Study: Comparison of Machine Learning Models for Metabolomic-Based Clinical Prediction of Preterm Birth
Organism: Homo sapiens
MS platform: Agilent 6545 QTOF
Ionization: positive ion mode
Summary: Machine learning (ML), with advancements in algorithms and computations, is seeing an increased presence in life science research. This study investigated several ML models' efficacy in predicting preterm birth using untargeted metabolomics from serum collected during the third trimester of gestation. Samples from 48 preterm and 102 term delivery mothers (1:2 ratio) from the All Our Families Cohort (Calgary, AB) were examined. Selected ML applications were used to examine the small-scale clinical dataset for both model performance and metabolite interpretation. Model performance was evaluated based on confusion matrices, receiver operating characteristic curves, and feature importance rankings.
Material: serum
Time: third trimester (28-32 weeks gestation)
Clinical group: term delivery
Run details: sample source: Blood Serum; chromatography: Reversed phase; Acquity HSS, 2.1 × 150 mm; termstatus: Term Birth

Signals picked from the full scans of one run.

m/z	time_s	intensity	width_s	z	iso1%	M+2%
570.325	240	6.1e2	8	-	-	-
189.014	240	5.9e2	3	-	-	-
335.157	240	9.5e2	3	-	-	-
427.230	240	8.4e2	5	-	-	-
729.385	240	7.4e2	10	-	-	-
305.148	241	1.3e3	3	-	-	-
444.245	241	8.0e2	22	-	-	-
473.271	241	5.8e2	5	-	-	-
245.186	241	2.1e3	3	-	-	-
179.067	241	1.4e3	4	-	-	-
612.335	241	1.3e3	20	-	-	-
192.100	241	1.1e3	11	-	-	-
557.294	241	1.0e3	26	-	-	-
113.096	241	8.5e2	4	-	-	-
199.058	241	6.7e2	4	-	-	-
363.161	241	1.7e3	3	1	16	-
701.390	241	1.6e3	16	1	21	-
301.151	241	8.6e2	3	-	-	-
307.162	241	8.1e2	5	-	-	-
350.176	241	7.5e2	1	-	-	-
386.204	242	2.4e3	14	-	-	-
728.382	242	1.9e3	10	-	-	-
390.247	242	1.8e3	3	-	-	-
208.094	242	1.1e3	5	-	-	-
255.119	242	1.0e3	10	-	-	-
658.367	242	8.0e2	14	1	61	-
176.105	242	6.5e2	3	-	-	-
204.099	242	5.9e2	4	-	-	-
287.145	242	8.7e2	4	-	-	-
317.155	242	7.4e2	5	-	-	-
667.377	243	1.7e3	8	-	-	-
180.100	243	1.7e3	7	-	-	-
196.058	243	1.1e3	4	-	-	-
270.190	243	6.3e2	4	-	-	-
167.067	243	2.3e3	3	-	-	-
536.270	243	1.5e3	3	1	29	-
253.163	243	6.6e2	3	-	-	-
213.073	244	9.5e2	3	-	-	-
463.290	244	1.5e3	4	1	27	-
190.084	244	1.1e3	4	-	-	-
152.107	244	7.2e2	3	-	-	-
169.084	244	6.3e2	8	-	-	-
524.283	244	3.0e3	7	1	27	-
260.185	244	7.9e2	3	-	-	-
165.048	244	7.1e2	4	-	-	-
100.075	245	2.1e3	11	-	-	-
224.164	245	5.7e2	4	-	-	-
308.688	245	8.9e2	12	-	-	-
519.316	245	6.7e2	19	-	-	-
616.369	246	2.2e3	12	1	34	-
753.449	246	1.6e3	2	1	41	-
414.199	246	5.7e2	6	-	-	-
299.145	246	3.2e3	6	-	-	-
243.120	246	2.6e3	5	-	-	-
275.079	246	2.3e3	5	-	-	-
191.128	246	7.8e2	5	-	-	-
259.114	246	4.4e3	4	1	10	-
115.041	246	1.1e3	5	-	-	-
138.054	246	6.1e2	3	-	-	-
594.325	247	3.8e3	13	1	28	-
316.686	247	8.5e2	5	-	-	-
361.182	247	7.6e2	4	-	-	-
168.072	247	6.9e2	4	-	-	-
441.246	247	2.5e3	5	1	32	-
654.347	247	3.3e3	7	1	30	-
255.084	247	1.9e3	4	-	-	-
289.125	247	1.5e3	3	-	-	-
632.363	247	1.2e3	5	1	35	-
398.204	247	1.1e3	10	1	28	-
264.125	247	8.8e2	3	-	-	-
543.306	248	7.2e2	14	-	-	-
289.152	248	1.3e3	21	-	-	-
90.507	248	1.0e3	46	-	-	-
453.229	248	6.7e2	7	-	-	-
116.106	248	1.0e3	3	-	-	-
472.241	248	9.8e2	7	1	31	-
193.084	249	3.7e3	4	1	12	-
202.084	249	3.7e3	3	1	9	-
186.068	249	3.2e3	3	1	12	35
335.658	249	7.1e2	5	-	-	-
371.226	249	7.0e2	4	-	-	-
601.319	249	6.9e2	9	-	-	-
241.104	249	2.7e3	4	-	-	-
201.110	250	1.3e3	4	-	-	-
163.073	250	7.3e2	3	-	-	-
309.081	250	1.6e3	4	-	-	-
271.114	250	1.1e3	6	-	-	-
91.054	250	7.0e2	4	-	-	-
189.050	250	6.7e2	4	-	-	-
263.138	250	2.0e3	4	1	17	-
152.036	250	1.9e3	4	2	16	-
221.128	250	1.5e3	3	-	-	-
130.049	250	1.2e3	3	-	-	-
198.060	250	7.3e2	3	-	-	-
172.549	251	2.1e3	3	2	22	-
253.154	251	1.8e3	3	-	-	-
213.073	251	1.6e3	3	-	-	-
446.226	251	9.8e2	6	-	-	-
322.211	251	7.8e2	7	-	-	-
305.148	251	7.8e2	3	-	-	-
839.450	251	1.4e3	19	-	-	-
202.596	251	9.7e2	3	-	-	-
105.033	251	1.6e3	3	-	-	-
200.164	251	1.5e3	3	-	-	-
180.066	251	1.1e3	4	-	-	-
202.047	251	6.2e2	3	-	-	-
160.133	252	1.8e3	4	-	-	-
550.259	252	1.0e3	4	2	50	-
275.138	252	9.9e2	3	-	-	-
114.128	252	8.1e2	3	-	-	-
333.150	252	3.3e3	4	-	-	-
372.498	252	1.1e3	3	3	55	-
840.453	252	6.3e2	19	-	-	-
345.178	252	2.4e3	3	1	18	-
509.272	252	1.2e3	18	1	35	-
291.167	253	2.4e3	6	1	14	-
197.115	253	1.1e3	4	-	-	-
117.091	253	7.5e2	6	-	-	-
350.206	253	3.5e3	3	1	16	-
116.550	253	8.2e2	6	-	-	-
778.445	253	1.2e3	11	-	-	-
136.562	253	1.1e3	6	-	-	-
714.402	253	1.0e3	15	1	35	-
294.085	253	8.0e2	5	-	-	-
367.169	253	7.1e2	5	-	-	-
204.099	253	5.8e2	3	-	-	-
193.143	254	4.3e3	6	1	9	-
654.373	254	9.8e2	12	-	-	-
407.187	254	9.7e2	4	-	-	-
148.562	254	7.4e2	3	-	-	-
742.398	254	6.6e2	12	-	-	-
123.081	254	1.1e3	4	-	-	-
222.148	254	6.7e2	3	-	-	-
231.098	254	6.7e2	6	-	-	-
269.136	254	1.1e3	4	-	-	-
311.886	254	9.0e2	3	-	-	-
625.771	254	7.4e2	4	2	81	-
538.299	254	6.9e2	11	-	-	-
513.197	254	6.4e2	5	-	-	-
614.780	255	3.2e3	3	2	61	-
610.320	255	1.5e3	5	1	33	-
622.763	255	1.2e3	3	2	65	-
659.361	255	9.1e2	5	1	40	-
420.835	255	7.9e2	3	-	-	-
797.439	255	6.9e2	17	-	-	-
670.377	255	4.3e3	12	1	29	-
415.512	255	2.9e3	3	3	52	-
497.272	255	2.2e3	22	-	-	-
217.097	255	2.0e3	3	-	-	-
287.146	255	1.6e3	4	-	-	-
950.518	255	1.3e3	11	1	45	-
513.303	255	1.0e3	3	-	-	-
364.724	255	6.9e2	10	2	42	-
402.862	255	6.1e2	3	3	96	-
429.139	255	6.1e2	5	-	-	-
380.253	255	6.0e2	4	-	-	-
361.152	255	4.2e3	5	-	-	-
635.351	255	3.2e3	6	1	35	-
705.393	255	2.7e3	13	-	-	-
668.362	255	1.7e3	12	-	-	-
521.748	255	1.4e3	3	2	53	-
207.063	255	6.5e2	10	-	-	-
392.201	255	6.4e2	15	-	-	-
630.383	255	6.0e2	17	-	-	-
439.196	255	5.8e2	2	-	-	-
686.807	256	2.2e3	3	2	69	-
353.490	256	1.4e3	4	3	55	-
751.429	256	4.3e3	12	1	21	9
229.104	256	2.4e3	11	1	12	-
463.529	256	2.4e3	3	3	60	-
727.437	256	1.3e3	11	1	42	-
347.899	256	1.1e3	4	2	37	-
694.788	256	9.7e2	3	2	56	-
697.798	256	6.0e2	4	2	68	-
643.291	256	1.1e3	4	2	72	-
450.880	256	1.0e3	4	3	96	-
706.395	256	9.9e2	14	-	-	-
434.519	256	9.8e2	4	3	68	-
348.150	256	9.2e2	3	-	-	-
669.364	256	6.5e2	15	-	-	-
765.416	257	3.4e3	12	1	37	-
223.144	257	3.3e3	3	-	-	-
723.403	257	1.6e3	13	1	37	-
303.155	257	1.2e3	3	-	-	-
555.313	257	9.3e2	20	1	40	-
233.126	257	7.7e2	3	-	-	-
391.192	257	6.8e2	11	-	-	-
770.431	257	6.7e2	9	-	-	-
258.169	257	6.0e2	4	-	-	-
571.308	257	5.7e2	23	-	-	-
203.139	257	4.0e3	3	1	10	-
364.221	257	1.4e3	15	-	-	-
372.220	257	1.1e3	11	2	53	-
889.513	257	7.9e2	12	-	-	-
186.149	258	4.1e3	3	1	11	-
314.216	258	3.5e3	3	1	11	-
208.094	258	2.2e3	3	-	-	-
297.189	258	1.1e3	3	-	-	-
273.130	258	7.6e2	4	-	-	-
498.275	258	5.8e2	22	-	-	-
267.178	258	5.7e2	7	-	-	-
191.068	258	1.5e3	4	-	-	-
513.267	258	7.8e2	15	-	-	-
712.387	258	7.8e2	9	-	-	-
177.052	258	7.4e2	5	-	-	-
169.086	258	7.3e2	6	-	-	-
737.419	258	4.1e3	21	-	-	-
194.115	258	2.3e3	3	1	13	-
227.089	258	1.5e3	4	-	-	-
450.743	258	5.9e2	12	-	-	-
358.242	259	7.3e2	4	-	-	-
211.094	259	4.5e3	5	1	9	-
552.314	259	2.3e3	5	-	-	-
923.526	259	2.0e3	11	-	-	-
574.358	259	1.2e3	4	1	35	-
267.120	259	9.0e2	7	-	-	-
743.430	259	5.8e2	11	-	-	-
432.279	259	2.9e3	3	-	-	-
880.503	259	1.1e3	11	-	-	-
224.126	259	8.2e2	7	-	-	-
170.096	259	6.5e2	5	-	-	-
313.152	260	5.7e2	4	-	-	-
922.524	260	4.3e3	10	-	-	-
456.247	260	2.3e3	3	1	27	-
209.078	260	2.2e3	8	-	-	-
781.445	260	3.6e3	14	1	36	-
275.136	260	2.2e3	4	-	-	-
447.734	260	6.0e2	13	-	-	-
196.050	261	2.4e3	3	-	-	-
386.204	261	1.7e3	4	1	18	-
125.071	261	1.5e3	3	-	-	-
165.102	261	1.1e3	4	-	-	-
507.195	261	7.2e2	3	3	64	-
744.320	261	3.6e3	3	2	84	-
489.223	261	2.1e3	3	3	71	-
376.656	261	1.6e3	3	2	36	-
752.302	261	1.2e3	3	2	60	-
755.311	261	9.8e2	3	2	70	-
877.486	261	8.4e2	17	-	-	-
214.105	261	8.3e2	4	-	-	-
198.047	261	5.7e2	4	-	-	-
501.872	261	3.7e3	3	3	66	-
251.125	261	2.7e3	4	1	14	-
779.432	261	1.2e3	18	1	36	-
376.906	261	1.2e3	3	-	-	-
825.469	262	8.2e2	16	-	-	-
441.738	262	5.7e2	10	2	75	-
247.141	262	1.8e3	3	-	-	-
400.220	262	1.7e3	13	1	26	-
139.075	262	3.7e3	5	1	8	-
114.091	262	1.9e3	4	-	-	-
816.461	262	1.6e3	13	1	50	-
738.422	262	1.4e3	24	1	24	-
583.309	262	1.1e3	5	-	-	-
427.754	262	1.0e3	11	-	-	-
420.258	262	8.5e2	12	-	-	-
876.485	263	2.0e3	17	-	-	-
243.120	263	9.7e2	6	-	-	-
834.471	263	8.2e2	16	-	-	-
333.151	263	6.5e2	3	-	-	-
248.125	263	2.7e3	3	1	13	-
217.097	263	1.3e3	4	-	-	-
620.340	263	1.2e3	16	-	-	-
412.219	263	6.4e2	13	-	-	-
411.717	263	5.8e2	4	-	-	-
438.739	263	6.5e2	11	-	-	-
478.309	264	1.7e3	9	1	19	-
419.756	264	1.6e3	13	1	23	-
721.388	264	1.0e3	5	-	-	-
506.276	264	1.0e3	14	-	-	-
430.747	264	8.7e2	10	-	-	-
166.122	264	7.2e2	3	-	-	-
451.213	264	6.3e2	4	-	-	-
991.570	264	6.8e2	14	-	-	-
441.246	264	6.1e2	3	-	-	-
239.088	264	1.9e3	6	1	19	-
173.107	264	1.4e3	4	-	-	-
235.070	264	1.1e3	3	-	-	-
975.581	264	7.1e2	6	1	52	-
146.060	264	6.6e2	3	-	-	-
150.091	264	5.9e2	4	-	-	-
377.177	265	1.8e3	4	-	-	-
739.329	265	8.5e2	4	2	76	-
609.789	265	8.2e2	3	2	72	-
223.093	266	2.6e3	7	-	-	-
361.182	266	1.0e3	4	1	38	-
109.101	266	8.5e2	5	-	-	-
300.180	266	6.4e2	3	-	-	-
663.382	266	1.3e3	11	-	-	-
192.099	266	1.2e3	4	-	-	-
225.073	266	1.1e3	5	-	-	-
380.253	266	1.0e3	5	-	-	-
69.069	266	9.8e2	4	-	-	-
169.119	266	9.7e2	3	-	-	-
183.101	266	6.9e2	6	-	-	-
497.774	266	6.6e2	12	-	-	-
303.166	266	1.5e3	12	-	-	-
231.090	266	9.5e2	3	-	-	-
685.423	266	5.8e2	7	-	-	-
746.419	267	1.8e3	10	1	55	-
253.104	267	2.1e3	8	-	-	-
475.290	267	1.8e3	13	2	52	-
263.115	267	1.0e3	3	-	-	-
394.168	267	1.0e3	3	2	43	-
649.369	267	6.6e2	11	-	-	-
974.567	267	6.3e2	13	-	-	-
512.287	267	5.7e2	19	-	-	-
516.759	267	8.4e2	3	2	59	-
253.154	267	7.3e2	4	-	-	-
892.512	268	2.3e3	15	1	41	-
258.131	268	2.1e3	7	-	-	-
193.084	268	2.1e3	5	-	-	-
347.160	268	9.1e2	3	-	-	-
505.271	268	7.5e2	12	-	-	-
988.554	268	5.9e2	18	-	-	-
936.537	268	5.8e2	17	-	-	-
990.568	268	2.7e3	12	-	-	-
486.281	268	1.3e3	12	2	50	-
257.099	268	1.3e3	4	-	-	-
240.158	268	6.9e2	3	-	-	-
204.099	268	6.6e2	4	-	-	-
476.304	268	2.1e3	3	-	-	-
285.130	268	1.7e3	4	-	-	-
460.285	268	6.0e2	22	2	53	-
291.167	268	5.8e2	4	-	-	-
987.557	269	1.2e3	21	-	-	-
494.274	269	8.3e2	11	2	52	-
222.109	269	5.7e2	7	-	-	-
848.487	269	2.4e3	25	-	-	-
126.091	269	1.2e3	3	-	-	-
433.279	269	8.3e2	5	-	-	-
255.120	269	1.2e3	8	-	-	-
927.528	269	9.2e2	13	-	-	-
503.269	269	6.3e2	13	-	-	-
402.267	269	6.0e2	4	-	-	-
240.180	269	5.8e2	3	-	-	-
208.094	269	5.8e2	3	-	-	-
286.200	270	7.0e2	3	-	-	-
241.104	270	3.0e3	5	1	13	-
341.216	270	2.2e3	3	1	18	-
174.128	270	1.8e3	6	-	-	-
331.171	270	1.0e3	5	-	-	-
101.060	270	7.1e2	6	-	-	-
254.136	270	6.1e2	3	-	-	-
185.128	270	1.4e3	3	-	-	-
328.232	270	7.3e2	4	-	-	-
190.085	270	6.8e2	3	-	-	-
562.313	270	6.8e2	13	2	50	-
483.789	270	6.2e2	9	-	-	-
344.193	271	2.2e3	4	1	18	-
849.489	271	1.1e3	25	1	29	-
260.154	271	7.8e2	10	-	-	-
890.501	271	7.4e2	25	-	-	-
311.205	271	6.5e2	5	-	-	-
120.080	271	1.9e3	4	-	-	-
511.287	271	1.5e3	19	-	-	-
175.078	271	9.4e2	5	-	-	-
156.081	271	3.9e3	4	-	-	-
258.242	271	1.0e3	3	-	-	-
694.379	271	7.7e2	11	-	-	-
319.163	272	5.7e2	3	-	-	-
608.340	272	2.2e3	21	1	36	-
530.824	272	1.6e3	12	2	66	-
561.811	272	1.1e3	13	-	-	-
731.408	272	1.0e3	14	1	52	-
666.381	272	8.7e2	19	-	-	-
777.449	272	8.0e2	18	-	-	-
568.789	272	6.8e2	3	-	-	-
552.806	272	1.3e3	11	2	81	-
561.306	272	5.8e2	12	-	-	-
192.100	273	2.7e3	3	1	12	-
857.487	273	1.3e3	9	-	-	-
541.815	273	1.1e3	11	1	32	-
420.294	273	5.7e2	4	-	-	-
959.555	273	1.6e3	21	1	50	18
549.810	273	8.3e2	10	-	-	-
558.802	273	6.2e2	10	-	-	-
166.086	273	9.1e2	4	-	-	-
617.846	273	7.7e2	12	-	-	-
301.151	273	6.2e2	5	-	-	-
985.571	274	3.3e3	15	1	50	-
269.098	274	1.3e3	3	-	-	-
560.805	274	7.3e2	12	-	-	-
248.125	274	4.4e3	3	1	13	-
210.109	274	2.3e3	3	-	-	-
170.118	274	9.6e2	5	-	-	-
542.316	274	9.4e2	10	-	-	-
226.144	274	6.8e2	3	-	-	-
858.487	274	6.1e2	12	-	-	-
568.322	274	5.9e2	14	-	-	-
608.841	274	9.3e2	12	-	-	-
152.070	274	8.1e2	4	-	-	-
249.109	274	6.7e2	3	-	-	-
559.814	274	6.1e2	14	2	63	-
294.691	275	1.8e3	4	2	41	-
253.141	275	6.2e2	5	-	-	-
224.127	275	1.7e3	3	-	-	-
313.664	275	1.2e3	5	2	43	-
236.097	275	1.0e3	8	-	-	-
421.203	275	8.1e2	4	-	-	-
